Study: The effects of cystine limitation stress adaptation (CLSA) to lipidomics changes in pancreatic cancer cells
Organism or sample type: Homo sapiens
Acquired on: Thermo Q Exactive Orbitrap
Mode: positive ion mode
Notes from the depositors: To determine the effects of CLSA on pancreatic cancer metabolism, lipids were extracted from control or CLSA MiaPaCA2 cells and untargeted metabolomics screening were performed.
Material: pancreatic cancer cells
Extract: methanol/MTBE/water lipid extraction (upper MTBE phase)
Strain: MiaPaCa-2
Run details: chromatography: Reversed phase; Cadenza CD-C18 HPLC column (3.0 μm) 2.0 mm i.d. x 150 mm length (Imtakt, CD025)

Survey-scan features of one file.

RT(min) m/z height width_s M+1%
4.16 283.2634 3.7e5 40 -
4.16 426.2337 3.3e5 27 -
4.20 329.0052 5.6e5 65 -
4.20 346.1861 5.2e5 31 -
4.20 494.3323 4.4e5 27 -
4.20 346.3469 3.5e5 12 -
4.24 491.3610 1.5e6 15 -
4.24 480.3169 4.8e5 75 -
4.24 428.3373 4.5e5 13 -
4.24 468.3896 4.3e5 15 -
4.24 404.3374 3.9e5 27 -
4.29 406.2438 1.4e6 172 24
4.29 379.2158 1.3e6 483 -
4.29 350.2174 1.1e6 30 -
4.29 408.2595 7.0e5 30 -
4.29 412.3787 6.1e5 26 -
4.29 209.2014 5.2e5 30 -
4.29 424.3634 4.8e5 18 -
4.29 294.1916 3.7e5 18 -
4.29 182.9853 3.6e5 31 -
4.29 339.1415 3.5e5 23 -
4.29 179.1068 3.4e5 20 -
4.29 516.3535 3.4e5 60 -
4.35 309.2425 2.7e6 32 20
4.35 370.2589 6.2e5 66 -
4.35 384.3108 3.9e5 27 -
4.35 298.2742 3.8e5 8 -
4.35 474.2701 3.6e5 27 -
4.35 180.1384 3.5e5 27 -
4.35 562.3586 3.4e5 26 -
4.38 284.3312 1.8e6 16 -
4.38 424.3058 5.5e5 56 -
4.38 594.3852 3.5e5 23 -
4.38 327.1416 3.4e5 25 -
4.38 428.3009 3.3e5 60 -
4.38 262.1286 3.3e5 13 -
4.43 496.3401 4.9e6 16 26
4.43 193.1436 3.5e5 28 -
4.46 302.3055 8.8e5 18 -
4.46 422.3263 4.4e5 15 -
